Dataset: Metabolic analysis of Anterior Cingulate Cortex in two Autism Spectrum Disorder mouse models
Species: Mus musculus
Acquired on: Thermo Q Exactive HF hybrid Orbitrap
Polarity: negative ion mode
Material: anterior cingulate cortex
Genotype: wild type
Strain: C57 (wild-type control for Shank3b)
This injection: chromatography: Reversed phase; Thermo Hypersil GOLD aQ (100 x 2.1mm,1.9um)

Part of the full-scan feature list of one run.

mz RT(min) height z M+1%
537.321 15.12 1.0e5 - -
550.316 15.12 1.0e5 - -
386.275 15.12 1.0e5 - -
648.390 15.12 1.0e5 - -
610.375 15.14 4.7e5 1 33
652.386 15.14 3.2e5 - -
792.581 15.14 2.0e5 - -
674.369 15.14 1.9e5 - -
115.040 15.14 1.6e5 - -
301.238 15.14 1.5e5 - -
832.610 15.14 1.5e5 - -
634.374 15.14 1.2e5 - -
220.179 15.14 1.0e5 - -
506.326 15.15 4.8e5 - -
340.232 15.15 3.8e5 - -
541.343 15.15 3.6e5 1 31
241.218 15.15 2.3e5 - -
578.348 15.15 2.1e5 - -
841.582 15.15 1.5e5 - -
904.557 15.15 1.3e5 - -
585.369 15.17 1.9e5 - -
120.078 15.17 1.8e5 - -
562.315 15.17 1.6e5 - -
502.293 15.17 1.5e5 - -
580.238 15.17 1.5e5 - -
393.375 15.17 1.1e5 - -
407.354 15.18 1.1e6 1 30
698.427 15.18 7.4e5 - -
546.322 15.18 7.0e5 1 30
244.220 15.18 3.0e5 - -
349.242 15.18 2.2e5 - -
560.337 15.18 1.6e5 - -
419.259 15.18 1.4e5 - -
409.371 15.18 1.1e5 - -
712.443 15.20 6.5e5 1 34
606.379 15.20 4.0e5 - -
592.364 15.20 3.7e5 - -
564.332 15.20 2.8e5 1 32
666.401 15.20 2.4e5 1 30
420.244 15.20 2.2e5 - -
463.252 15.20 1.8e5 - -
620.394 15.20 1.8e5 - -
465.247 15.20 1.3e5 - -
660.390 15.20 1.2e5 - -
896.495 15.20 1.1e5 - -
487.254 15.22 2.8e5 - -
680.416 15.22 2.6e5 - -
374.240 15.22 2.3e5 - -
421.240 15.22 2.3e5 1 44
287.222 15.22 1.9e5 - -
846.625 15.22 1.7e5 - -
692.417 15.22 1.7e5 - -
386.151 15.22 1.6e5 - -
260.957 15.22 1.2e5 - -
862.618 15.22 1.0e5 - -
252.929 15.22 1.0e5 - -
434.260 15.22 1.0e5 - -
744.558 15.23 8.9e5 1 42
387.148 15.23 8.1e5 1 29
842.594 15.23 7.5e5 1 53
444.244 15.23 6.4e5 - -
488.251 15.23 4.6e5 - -
489.248 15.23 3.8e5 1 36
430.159 15.23 3.1e5 - -
819.597 15.23 2.8e5 - -
930.990 15.23 2.6e5 2 90
419.245 15.23 2.5e5 - -
242.177 15.23 2.2e5 - -
163.841 15.23 2.2e5 - -
515.353 15.23 2.0e5 - -
443.067 15.23 1.8e5 1 46
776.438 15.23 1.7e5 - -
671.455 15.23 1.5e5 - -
532.258 15.23 1.5e5 - -
379.228 15.23 1.4e5 - -
870.626 15.23 1.4e5 - -
378.233 15.23 1.3e5 - -
868.605 15.23 1.3e5 - -
341.146 15.23 1.2e5 - -
368.264 15.25 2.6e5 - -
590.349 15.25 2.0e5 - -
760.530 15.25 2.0e5 - -
464.251 15.25 1.5e5 - -
297.281 15.25 1.3e5 - -
445.171 15.25 1.1e5 - -
431.155 15.26 7.1e5 1 23
445.241 15.26 5.8e5 1 43
760.493 15.26 3.9e5 1 53
375.236 15.26 3.2e5 - -
898.511 15.26 3.1e5 1 59
835.534 15.26 2.8e5 - -
834.586 15.26 2.0e5 - -
432.263 15.26 2.0e5 - -
465.307 15.26 1.7e5 - -
458.260 15.26 1.7e5 - -
149.010 15.26 1.7e5 - -
710.559 15.26 1.7e5 - -
854.521 15.26 1.7e5 - -
925.478 15.26 1.7e5 2 56
888.626 15.26 1.6e5 - -
212.076 15.26 1.2e5 - -
185.155 15.26 1.1e5 - -
531.262 15.26 1.1e5 - -
716.416 15.26 1.0e5 - -
506.326 15.28 5.2e5 1 29
373.297 15.28 3.4e5 - -
389.253 15.28 3.0e5 - -
418.248 15.28 2.3e5 - -
377.232 15.28 2.3e5 - -
433.260 15.28 2.1e5 - -
165.041 15.28 1.9e5 - -
459.138 15.28 1.7e5 - -
670.457 15.28 1.4e5 - -
746.373 15.28 1.4e5 - -
778.598 15.28 1.2e5 - -
912.618 15.28 1.1e5 - -
437.268 15.29 8.3e5 1 26
598.375 15.29 5.8e5 - -
636.390 15.29 4.1e5 - -
804.576 15.29 3.0e5 - -
568.362 15.29 2.8e5 - -
115.945 15.29 2.4e5 - -
431.232 15.29 1.6e5 - -
206.982 15.29 1.5e5 - -
949.530 15.29 1.5e5 - -
690.509 15.29 1.3e5 - -
508.342 15.31 9.5e5 1 27
284.714 15.31 9.5e5 - -
281.827 15.31 9.4e5 - -
284.936 15.31 7.1e5 - -
281.608 15.31 7.0e5 - -
284.925 15.31 4.4e5 - -
281.618 15.31 4.0e5 - -
654.308 15.31 3.0e5 - -
622.373 15.31 2.6e5 - -
891.469 15.31 2.4e5 - -
145.596 15.31 1.8e5 - -
432.230 15.31 1.7e5 - -
451.255 15.31 1.6e5 - -
197.641 15.31 1.5e5 - -
820.605 15.31 1.2e5 - -
460.226 15.33 8.1e5 1 49
677.505 15.33 7.4e5 1 45
909.655 15.33 7.2e5 1 73
344.286 15.33 6.8e5 - -
403.306 15.33 5.2e5 - -
302.291 15.33 4.4e5 - -
684.477 15.33 3.8e5 1 49
605.465 15.33 3.6e5 1 57
570.498 15.33 3.2e5 - -
437.199 15.33 3.1e5 - -
387.297 15.33 2.9e5 - -
683.477 15.33 2.6e5 - -
417.281 15.33 2.3e5 - -
286.611 15.33 2.1e5 - -
197.636 15.33 2.1e5 - -
558.335 15.33 1.4e5 - -
133.924 15.33 1.2e5 - -
459.227 15.34 9.3e5 - -
379.216 15.34 3.8e5 - -
393.269 15.34 3.6e5 - -
402.309 15.34 2.9e5 - -
530.327 15.34 2.6e5 - -
381.263 15.34 2.4e5 - -
1096.792 15.34 2.2e5 1 82
604.363 15.34 2.1e5 - -
804.532 15.34 1.8e5 - -
416.285 15.34 1.7e5 - -
805.580 15.34 1.5e5 - -
341.224 15.34 1.4e5 - -
810.509 15.35 5.4e5 1 53
766.542 15.35 5.3e5 - -
848.810 15.35 3.6e5 - -
541.369 15.35 2.5e5 - -
890.467 15.36 5.0e5 - -
249.187 15.36 2.4e5 - -
423.262 15.36 2.0e5 - -
427.323 15.36 1.9e5 - -
235.980 15.36 1.2e5 - -
881.521 15.37 3.7e5 - -
568.270 15.37 1.2e5 - -
206.981 15.37 1.2e5 - -
128.950 15.37 1.2e5 - -
399.313 15.38 9.2e5 1 25
265.254 15.38 7.9e5 1 22
282.281 15.38 3.7e5 - -
115.916 15.38 1.6e5 - -
872.541 15.38 1.3e5 - -
443.249 15.40 1.0e6 - -
696.490 15.40 2.2e5 1 55
608.396 15.41 5.0e5 1 26
115.923 15.41 3.8e5 - -
115.899 15.41 3.0e5 - -
309.385 15.41 2.7e5 - -
836.546 15.41 1.7e5 - -
600.514 15.41 1.3e5 1 46
407.355 15.41 1.3e5 - -
610.542 15.41 1.1e5 - -
564.538 15.43 1.2e6 1 40
415.305 15.43 4.6e5 1 25
391.284 15.45 3.6e5 1 27
311.297 15.45 3.5e5 1 27
857.693 15.45 2.9e5 1 80
414.309 15.45 2.8e5 - -
363.289 15.45 2.4e5 - -
371.298 15.45 2.0e5 - -
645.497 15.45 1.5e5 - -
935.671 15.45 1.2e5 - -
573.288 15.45 1.1e5 - -
407.279 15.45 1.0e5 - -
228.206 15.45 1.0e5 - -
485.274 15.46 3.6e5 1 42
429.340 15.46 3.1e5 - -
585.199 15.46 2.9e5 1 46
912.619 15.46 2.8e5 1 50
665.395 15.46 2.6e5 1 57
179.108 15.46 2.4e5 - -
697.423 15.46 2.1e5 1 56
457.228 15.46 1.6e5 - -
489.377 15.46 1.6e5 - -
401.308 15.46 1.4e5 - -
586.379 15.46 1.3e5 - -
151.857 15.46 1.3e5 - -
322.196 15.46 1.2e5 - -
630.384 15.46 1.2e5 - -
521.362 15.46 1.2e5 - -
635.458 15.46 1.2e5 - -
679.410 15.46 1.1e5 - -
972.586 15.46 1.1e5 - -
563.375 15.46 1.1e5 - -
520.365 15.46 1.1e5 - -
757.335 15.48 8.8e5 1 74
936.580 15.48 2.4e5 1 58
443.339 15.48 2.3e5 - -
736.494 15.48 2.2e5 1 42
529.282 15.48 1.7e5 - -
260.956 15.48 1.7e5 - -
723.419 15.48 1.6e5 1 58
725.309 15.48 1.4e5 1 71
688.378 15.48 1.1e5 - -
368.318 15.49 3.9e5 1 25
115.945 15.49 2.6e5 - -
474.155 15.49 1.7e5 - -
439.238 15.49 1.3e5 - -
854.595 15.49 1.2e5 - -
457.263 15.49 1.1e5 - -
484.260 15.49 1.1e5 - -
207.979 15.51 1.4e5 - -
858.587 15.51 1.0e5 - -
779.932 15.53 1.2e5 2 75
809.942 15.53 1.2e5 2 85
830.521 15.54 1.0e5 - -
115.899 15.55 2.6e5 - -
748.530 15.55 1.0e5 - -
297.281 15.58 9.7e5 1 20
786.509 15.58 4.1e5 1 52
806.501 15.58 3.5e5 1 56
793.508 15.58 1.1e5 - -
736.576 15.60 2.3e5 1 47
307.042 15.60 2.2e5 - -
794.502 15.62 1.8e5 - -
848.569 15.62 1.3e5 1 56
933.538 15.62 1.0e5 1 51
387.148 15.62 9.9e4 - -
862.563 15.63 4.3e5 - -
804.615 15.63 3.7e5 - -
889.630 15.63 1.9e5 - -
310.276 15.63 1.9e5 - -
724.532 15.63 1.6e5 1 48
812.547 15.63 1.5e5 1 61
229.943 15.63 1.5e5 - -
370.279 15.63 1.2e5 - -
238.038 15.63 1.0e5 - -
880.503 15.65 1.2e5 1 55
243.959 15.66 1.7e5 - -
746.373 15.66 1.7e5 - -
912.578 15.68 7.7e5 1 57
866.468 15.68 2.4e5 1 50
863.567 15.68 2.3e5 - -
208.922 15.68 1.2e5 - -
445.241 15.68 1.0e5 - -
323.296 15.70 3.2e5 1 24
814.526 15.70 1.6e5 1 47
864.537 15.70 1.3e5 1 51
191.636 15.70 1.2e5 - -
838.523 15.70 1.1e5 - -
890.638 15.70 1.0e5 - -
882.532 15.73 8.0e5 - -
888.626 15.73 3.5e5 - -
763.328 15.73 2.5e5 1 65
343.141 15.74 3.1e5 - -
230.939 15.74 2.0e5 - -
361.312 15.74 1.4e5 - -
304.053 15.76 1.2e5 - -
771.512 15.78 2.0e5 - -
832.516 15.79 1.0e6 1 54
401.328 15.79 2.6e5 - -
267.270 15.79 1.9e5 - -
782.500 15.79 1.5e5 1 49
381.317 15.79 1.2e5 - -
826.600 15.79 1.2e5 - -
820.518 15.79 1.1e5 - -
896.568 15.79 1.0e5 - -
861.546 15.81 1.2e5 - -
858.668 15.81 1.2e5 - -
817.646 15.81 1.1e5 1 49
644.504 15.82 4.6e5 1 38
805.612 15.82 4.2e5 1 46
745.505 15.82 1.5e5 1 55
115.923 15.84 2.6e5 - -
715.577 15.84 1.5e5 - -
798.649 15.86 2.7e5 1 50
1256.931 15.86 1.7e5 - -
830.594 15.86 1.4e5 - -
771.934 15.87 4.0e5 - -
719.544 15.87 1.8e5 - -
435.134 15.87 1.4e5 - -
801.944 15.89 4.7e5 1 37
647.332 15.89 3.5e5 1 52
444.244 15.89 1.3e5 - -
488.251 15.89 1.1e5 - -
792.975 15.89 1.1e5 - -
842.557 15.89 1.1e5 - -
691.339 15.89 1.0e5 1 70
732.558 15.91 2.6e5 1 50
838.564 15.92 6.7e5 1 52
778.562 15.92 4.3e5 1 53
718.542 15.92 3.3e5 - -
198.145 15.92 2.3e5 - -
874.582 15.92 1.7e5 - -
752.564 15.92 1.6e5 - -
770.534 15.92 1.2e5 - -
706.481 15.92 1.2e5 - -
729.471 15.92 1.2e5 - -
198.396 15.92 1.0e5 - -
647.468 15.94 8.2e5 1 41
802.446 15.94 4.1e5 1 18
864.508 15.94 3.8e5 - -
772.436 15.94 3.5e5 2 46
822.615 15.94 3.0e5 - -
115.900 15.94 1.7e5 - -
687.405 15.95 8.4e5 - -
888.578 15.95 4.8e5 1 60
795.522 15.95 3.8e5 1 54
872.572 15.95 1.8e5 1 39
906.572 15.95 1.7e5 1 41
431.219 15.95 1.3e5 - -
792.190 15.95 1.0e5 - -
465.307 15.98 4.1e5 1 32
202.039 15.98 1.0e5 - -
908.606 16.00 3.3e5 1 66
808.517 16.00 2.4e5 1 50
932.501 16.02 2.1e5 - -
688.406 16.05 2.8e5 - -
396.349 16.05 2.0e5 - -
1090.985 16.06 5.3e5 - -
1089.981 16.06 2.3e5 - -
1062.021 16.06 1.2e5 - -
115.926 16.06 1.1e5 - -
606.431 16.08 3.1e5 - -
591.413 16.08 1.6e5 - -
896.642 16.08 1.2e5 - -
778.506 16.08 1.2e5 - -
765.325 16.08 1.2e5 1 63
931.496 16.10 2.7e5 2 108
771.520 16.10 1.8e5 1 40
429.198 16.10 1.8e5 - -
679.409 16.10 1.5e5 - -
865.615 16.10 1.4e5 1 73
740.395 16.10 1.3e5 1 74
818.147 16.10 1.2e5 - -
419.303 16.10 1.2e5 - -
890.525 16.11 4.0e5 1 55
363.328 16.11 2.9e5 - -
665.395 16.11 2.7e5 - -
550.404 16.11 2.7e5 - -
473.207 16.11 1.7e5 - -
714.381 16.11 1.7e5 - -
822.536 16.11 1.7e5 1 54
604.432 16.11 1.6e5 - -
933.590 16.11 1.5e5 - -
770.514 16.11 1.5e5 - -
739.397 16.11 1.4e5 - -
868.574 16.11 1.3e5 - -
856.610 16.11 1.3e5 - -
338.208 16.11 1.2e5 - -
1111.989 16.11 1.2e5 - -
738.399 16.11 1.1e5 - -
753.410 16.11 9.9e4 - -
757.335 16.13 9.3e5 1 60
487.169 16.13 7.2e5 1 36
744.557 16.13 6.7e5 - -
699.499 16.13 6.6e5 1 49
473.153 16.13 5.5e5 - -
758.573 16.13 4.7e5 1 51
685.354 16.13 4.7e5 1 55
561.421 16.13 4.3e5 - -
661.360 16.13 3.5e5 1 53
900.599 16.13 3.4e5 1 50
989.540 16.13 2.9e5 1 80
